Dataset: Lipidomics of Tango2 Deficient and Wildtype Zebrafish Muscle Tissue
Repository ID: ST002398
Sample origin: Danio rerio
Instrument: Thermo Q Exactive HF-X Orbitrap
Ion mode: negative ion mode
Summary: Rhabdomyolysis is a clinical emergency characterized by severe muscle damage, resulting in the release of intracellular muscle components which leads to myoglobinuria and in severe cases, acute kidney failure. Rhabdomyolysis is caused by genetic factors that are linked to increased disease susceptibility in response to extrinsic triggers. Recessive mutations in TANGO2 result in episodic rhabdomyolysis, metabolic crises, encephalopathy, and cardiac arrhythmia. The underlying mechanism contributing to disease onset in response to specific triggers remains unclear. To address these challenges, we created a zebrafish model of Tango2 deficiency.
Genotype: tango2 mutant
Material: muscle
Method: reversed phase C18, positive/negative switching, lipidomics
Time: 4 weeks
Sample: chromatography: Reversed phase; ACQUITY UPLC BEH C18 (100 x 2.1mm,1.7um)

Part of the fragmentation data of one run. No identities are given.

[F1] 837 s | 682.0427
(59.963, 27)
(60.944, 73)
(89.926, 27)
(92.995, 55)
(143.011, 177)
(179.061, 33)
(213.014, 379)
(229.008, 54)
(239.010, 37)
(360.202, 30)
(403.037, 48)
(407.031, 29)
(453.034, 999)
(453.105, 60)
(650.051, 114)
(665.148, 36)
(682.043, 562)

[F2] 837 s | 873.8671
(60.943, 474)
(61.921, 217)
(130.894, 253)
(362.296, 263)
(620.817, 326)
(638.694, 243)
(702.176, 641)
(780.514, 265)
(873.858, 999)

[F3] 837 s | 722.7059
(60.940, 553)
(60.948, 350)
(135.102, 247)
(152.996, 568)
(214.946, 301)
(277.217, 931)
(279.233, 999)
(281.249, 608)
(295.267, 340)
(410.401, 334)
(438.434, 422)
(564.829, 279)
(577.882, 273)
(624.490, 318)
(702.065, 329)
(702.277, 447)
(722.701, 314)

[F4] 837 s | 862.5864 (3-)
(402.709, 614)
(702.602, 712)
(702.719, 777)
(847.663, 999)
(1154.959, 606)
(2571.786, 608)

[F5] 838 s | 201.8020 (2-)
(159.893, 67)
(164.836, 999)
(166.833, 306)
(201.802, 891)
(219.845, 36)

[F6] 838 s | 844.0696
(60.943, 999)
(79.892, 290)
(112.852, 328)
(415.874, 372)
(460.297, 338)
(566.607, 336)
(663.226, 317)
(701.953, 768)
(702.389, 309)

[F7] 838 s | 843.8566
(109.923, 61)
(218.917, 347)
(293.760, 80)
(461.997, 74)
(651.232, 74)
(741.467, 105)
(843.855, 999)

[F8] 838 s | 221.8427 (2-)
(60.948, 7)
(118.899, 5)
(121.028, 8)
(141.867, 6)
(162.839, 83)
(176.837, 58)
(177.913, 5)
(184.875, 6)
(186.872, 10)
(202.887, 6)
(203.832, 23)
(203.876, 9)
(204.883, 15)
(219.846, 10)
(221.842, 999)

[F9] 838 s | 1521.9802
(137.275, 181)
(142.896, 178)
(152.995, 854)
(184.965, 169)
(237.478, 211)
(277.216, 481)
(279.233, 999)
(281.246, 284)
(301.651, 529)
(305.250, 318)
(308.340, 195)
(320.197, 218)
(709.855, 548)
(1410.136, 225)

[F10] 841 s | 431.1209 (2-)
(57.008, 38)
(58.814, 29)
(72.589, 30)
(72.822, 30)
(78.441, 37)
(79.316, 32)
(95.159, 29)
(125.096, 39)
(143.049, 40)
(171.056, 55)
(173.058, 431)
(191.062, 33)
(199.038, 662)
(211.069, 40)
(215.583, 421)
(231.011, 94)
(231.075, 999)
(327.230, 35)
(330.985, 27)
(335.571, 30)
(370.999, 50)
(390.995, 125)
(411.000, 149)

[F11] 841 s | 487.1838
(59.962, 29)
(60.943, 68)
(60.946, 50)
(68.942, 30)
(73.040, 699)
(85.040, 82)
(105.970, 27)
(173.058, 95)
(259.107, 999)
(275.696, 28)
(298.218, 30)
(446.998, 49)
(487.183, 559)

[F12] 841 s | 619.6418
(60.938, 48)
(60.942, 56)
(60.945, 69)
(80.914, 33)
(128.968, 38)
(214.910, 37)
(214.994, 51)
(215.018, 105)
(215.055, 322)
(215.086, 77)
(215.113, 44)
(219.107, 34)
(301.701, 104)
(619.642, 999)

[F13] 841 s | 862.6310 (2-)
(60.939, 730)
(60.942, 473)
(64.066, 294)
(64.421, 326)
(74.459, 324)
(95.599, 332)
(160.825, 308)
(163.056, 300)
(213.014, 825)
(296.916, 371)
(301.658, 999)
(702.782, 399)

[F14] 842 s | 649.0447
(60.950, 26)
(106.019, 12)
(154.183, 12)
(213.015, 24)
(347.012, 19)
(367.020, 23)
(387.029, 14)
(396.906, 12)
(428.794, 13)
(435.023, 199)
(436.031, 14)
(521.025, 13)
(580.052, 30)
(584.411, 12)
(629.037, 32)
(649.046, 999)

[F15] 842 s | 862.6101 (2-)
(60.950, 765)
(75.178, 285)
(213.014, 489)
(262.688, 315)
(270.536, 326)
(524.210, 334)
(650.461, 406)
(709.132, 999)

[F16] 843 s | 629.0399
(215.749, 48)
(215.775, 40)
(257.806, 8)
(290.028, 8)
(301.711, 9)
(317.210, 8)
(362.859, 7)
(428.078, 8)
(481.007, 13)
(521.019, 11)
(609.035, 21)
(629.040, 999)

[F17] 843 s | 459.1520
(219.101, 76)
(245.091, 999)
(438.996, 24)
(459.152, 278)

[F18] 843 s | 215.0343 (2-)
(54.912, 76)
(58.906, 62)
(59.013, 69)
(60.044, 60)
(60.589, 155)
(62.551, 76)
(66.277, 75)
(99.464, 72)
(99.925, 82)
(103.465, 81)
(111.705, 73)
(116.995, 148)
(125.328, 65)
(125.873, 873)
(126.880, 79)
(128.995, 185)
(153.128, 135)
(157.863, 379)
(159.042, 212)
(164.996, 133)
(166.992, 542)
(171.102, 166)
(171.880, 71)
(175.001, 89)
(182.859, 873)
(186.898, 120)
(186.999, 114)
(194.988, 999)
(195.006, 139)
(197.119, 162)
(219.108, 315)

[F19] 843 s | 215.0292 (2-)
(59.013, 81)
(60.948, 128)
(60.950, 117)
(61.107, 74)
(77.002, 71)
(78.561, 84)
(80.361, 64)
(82.431, 85)
(116.995, 113)
(125.873, 973)
(128.995, 196)
(153.128, 163)
(157.863, 169)
(159.042, 181)
(166.992, 592)
(171.102, 146)
(182.859, 952)
(194.988, 999)
(195.007, 210)
(197.117, 189)

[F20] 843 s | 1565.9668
(114.808, 232)
(152.574, 243)
(245.918, 279)
(296.724, 227)
(301.708, 999)
(580.963, 273)
(710.633, 821)
(801.440, 259)

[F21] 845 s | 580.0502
(54.080, 6)
(60.945, 19)
(93.929, 6)
(169.132, 6)
(236.097, 6)
(272.220, 6)
(311.255, 6)
(367.036, 82)
(491.043, 11)
(540.040, 7)
(559.037, 20)
(560.046, 14)
(580.050, 999)

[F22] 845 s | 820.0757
(61.888, 124)
(61.988, 160)
(65.912, 137)
(78.959, 137)
(219.087, 494)
(219.113, 260)
(313.316, 155)
(397.240, 152)
(446.253, 155)
(473.260, 151)
(550.280, 180)
(820.077, 999)

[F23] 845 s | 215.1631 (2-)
(50.974, 54)
(51.416, 53)
(61.620, 53)
(76.725, 51)
(78.917, 68)
(116.995, 91)
(125.872, 999)
(126.880, 61)
(128.995, 205)
(143.435, 65)
(153.128, 141)
(157.863, 329)
(159.043, 133)
(164.996, 59)
(166.992, 403)
(167.010, 81)
(171.103, 86)
(175.056, 70)
(182.860, 669)
(183.303, 54)
(194.987, 705)
(195.006, 145)
(197.118, 174)
(215.166, 141)
(219.104, 267)
(233.442, 61)

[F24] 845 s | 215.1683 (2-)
(60.854, 138)
(60.897, 43)
(61.987, 54)
(64.018, 49)
(80.916, 46)
(109.066, 47)
(116.995, 72)
(125.096, 52)
(125.873, 999)
(126.880, 71)
(128.995, 141)
(147.005, 49)
(147.238, 51)
(150.753, 53)
(153.128, 141)
(157.863, 245)
(159.041, 123)
(164.996, 63)
(166.992, 339)
(167.006, 55)
(171.103, 57)
(179.608, 52)
(182.860, 489)
(194.987, 642)
(195.007, 128)
(197.117, 84)
(215.166, 107)

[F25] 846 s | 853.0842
(130.168, 112)
(213.014, 181)
(218.134, 205)
(218.160, 546)
(231.776, 126)
(292.889, 128)
(392.064, 114)
(853.092, 999)

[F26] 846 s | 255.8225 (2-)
(215.934, 21)
(217.850, 20)
(219.845, 999)

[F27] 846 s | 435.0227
(60.945, 9)
(307.000, 7)
(327.007, 22)
(328.984, 8)
(347.013, 25)
(374.992, 9)
(395.002, 10)
(415.020, 26)
(435.023, 999)

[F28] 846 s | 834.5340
(78.958, 162)
(82.115, 69)
(152.995, 312)
(215.239, 999)
(273.775, 57)
(283.266, 471)
(293.914, 61)
(327.235, 79)
(333.804, 76)
(345.131, 63)
(456.345, 64)
(457.817, 60)

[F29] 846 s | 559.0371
(215.237, 184)
(519.021, 18)
(532.482, 17)
(539.022, 29)
(559.036, 999)

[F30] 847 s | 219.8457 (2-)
(60.942, 5)
(129.866, 6)
(160.842, 72)
(184.876, 10)
(201.835, 14)
(201.880, 12)
(202.887, 15)
(219.846, 999)

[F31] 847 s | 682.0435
(60.938, 35)
(60.942, 39)
(60.946, 43)
(60.949, 45)
(92.995, 29)
(143.011, 234)
(213.015, 377)
(229.010, 49)
(343.765, 32)
(388.691, 32)
(438.538, 33)
(453.034, 999)
(650.054, 96)
(682.043, 543)

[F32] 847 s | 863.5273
(863.068, 999)
(864.071, 282)
(864.271, 7)
(1526.019, 6)
(4637.732, 5)
(5201.231, 5)
(5225.557, 6)

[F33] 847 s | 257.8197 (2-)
(215.328, 23)
(219.846, 460)
(221.842, 999)
(257.820, 25)

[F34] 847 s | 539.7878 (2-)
(60.839, 69)
(60.857, 155)
(69.454, 71)
(88.051, 62)
(102.948, 136)
(116.035, 74)
(146.938, 323)
(162.933, 73)
(174.878, 166)
(187.942, 136)
(190.928, 209)
(215.307, 999)
(218.868, 154)
(236.879, 137)
(280.870, 212)
(343.848, 78)
(418.373, 82)
(499.020, 76)

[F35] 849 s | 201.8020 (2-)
(159.893, 62)
(164.836, 999)
(166.833, 310)
(201.802, 847)
(219.846, 24)

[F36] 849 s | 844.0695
(60.949, 757)
(206.976, 213)
(301.708, 999)
(710.319, 810)

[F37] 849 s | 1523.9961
(109.397, 145)
(147.724, 176)
(152.996, 556)
(211.860, 174)
(279.234, 999)
(281.247, 374)
(301.710, 452)
(348.997, 155)
(710.442, 245)
(1417.453, 165)

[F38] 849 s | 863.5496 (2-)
(60.942, 999)
(63.254, 475)
(91.406, 442)
(101.761, 405)
(126.950, 567)
(157.110, 460)
(169.233, 424)
(213.014, 998)
(367.021, 598)
(435.029, 516)
(702.489, 467)

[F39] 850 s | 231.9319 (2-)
(50.256, 23)
(55.029, 26)
(60.943, 32)
(84.938, 201)
(85.946, 68)
(97.945, 31)
(99.925, 958)
(100.933, 388)
(101.940, 45)
(108.317, 24)
(113.940, 113)
(115.920, 614)
(116.928, 487)
(127.869, 170)
(128.928, 44)
(129.936, 330)
(141.936, 62)
(142.944, 319)
(143.951, 454)
(144.923, 226)
(147.947, 151)
(157.931, 127)
(158.938, 29)
(159.042, 28)
(159.860, 41)
(160.045, 46)
(168.069, 28)
(175.941, 999)
(183.378, 27)
(184.480, 27)
(186.934, 460)
(187.942, 584)
(218.635, 26)
(218.665, 76)
(218.924, 102)

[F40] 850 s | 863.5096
(60.941, 698)
(84.034, 313)
(113.968, 268)
(195.916, 306)
(213.014, 999)
(251.785, 336)
(257.047, 324)
(435.024, 360)
(458.249, 341)
(567.608, 323)
(702.487, 600)
(785.383, 318)
